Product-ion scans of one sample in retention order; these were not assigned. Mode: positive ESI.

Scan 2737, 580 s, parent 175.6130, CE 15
m/z	intensité (%)
69.9252	33
143.9273	93
151.8566	40
154.9450	60
156.0575	33
163.9073	100
171.1396	95

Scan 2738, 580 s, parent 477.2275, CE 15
m/z	intensité (%)
224.1109	18
236.1070	19
252.1056	12
252.1447	13
280.1282	22
281.2642	12
334.2806	14
344.3486	15
374.0835	15
401.1481	15
418.1580	100
418.4335	14
419.1594	28
477.2246	49

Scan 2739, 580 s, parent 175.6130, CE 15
m/z	intensité (%)
52.1923	69
64.8547	73
129.1267	69
168.0305	100

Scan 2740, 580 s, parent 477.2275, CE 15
m/z	intensité (%)
125.9342	10
149.0840	15
194.1049	14
205.0714	13
225.1176	11
236.1144	14
247.0524	16
280.1329	36
400.1510	12
402.1402	12
418.1542	100
418.1642	37
419.1545	17
477.2289	58

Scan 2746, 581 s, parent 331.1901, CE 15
m/z	intensité (%)
97.0575	35
112.0673	30
125.0995	79
129.0619	27
158.0868	21
193.1005	34
217.1638	31
218.0515	20
245.0547	37
248.8210	23
258.9989	38
281.0914	32
291.1157	100
321.1970	48

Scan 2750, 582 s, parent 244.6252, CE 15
m/z	intensité (%)
63.9488	93
73.0146	76
104.9197	59
128.0041	31
128.9845	42
147.1804	100
149.0708	95
161.1457	32
187.9327	25
191.0895	53
199.1062	59
207.1034	39
217.8836	68
235.7633	61

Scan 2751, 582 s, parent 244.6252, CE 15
m/z	intensité (%)
148.9974	62
151.0873	100
166.0757	76
180.1271	79
190.9850	48
207.0191	72
213.0046	59

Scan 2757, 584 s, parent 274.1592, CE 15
m/z	intensité (%)
60.0233	33
69.0038	41
78.9795	93
105.0606	36
121.0594	61
126.9968	49
155.0830	42
178.0747	39
201.0748	56
234.0973	33
234.9836	36
241.7894	53
247.1750	42
258.9843	100

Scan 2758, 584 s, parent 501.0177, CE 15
m/z	intensité (%)
121.0843	23
180.0538	19
189.0728	20
201.1010	16
328.8440	13
371.0565	16
391.3101	13
402.1732	28
441.7144	13
442.1942	19
444.1656	41
444.1806	100
472.7474	13
482.0345	18

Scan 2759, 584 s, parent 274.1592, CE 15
m/z	intensité (%)
79.0488	21
80.0937	18
105.0606	19
121.0565	45
124.0698	48
130.0683	28
132.0006	33
146.0814	23
160.1021	43
178.0475	29
194.0655	46
206.0972	30
208.1049	20
252.1099	100

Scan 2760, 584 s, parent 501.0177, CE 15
m/z	intensité (%)
125.0660	15
179.0901	13
179.1056	18
240.0493	14
271.0444	12
295.1397	15
356.1105	13
388.1504	13
389.1213	20
403.1694	12
442.1845	18
444.1696	49
444.1790	100
445.1755	23

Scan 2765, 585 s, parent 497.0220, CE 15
m/z	intensité (%)
76.0103	40
240.2256	51
274.2960	57
316.7504	48
345.8755	42
373.0563	58
400.4315	100
431.9898	75
440.1868	69
441.1759	63
442.2902	42
449.9054	50
462.8450	40
483.9400	90

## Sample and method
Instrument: Waters SYNAPT G2-S
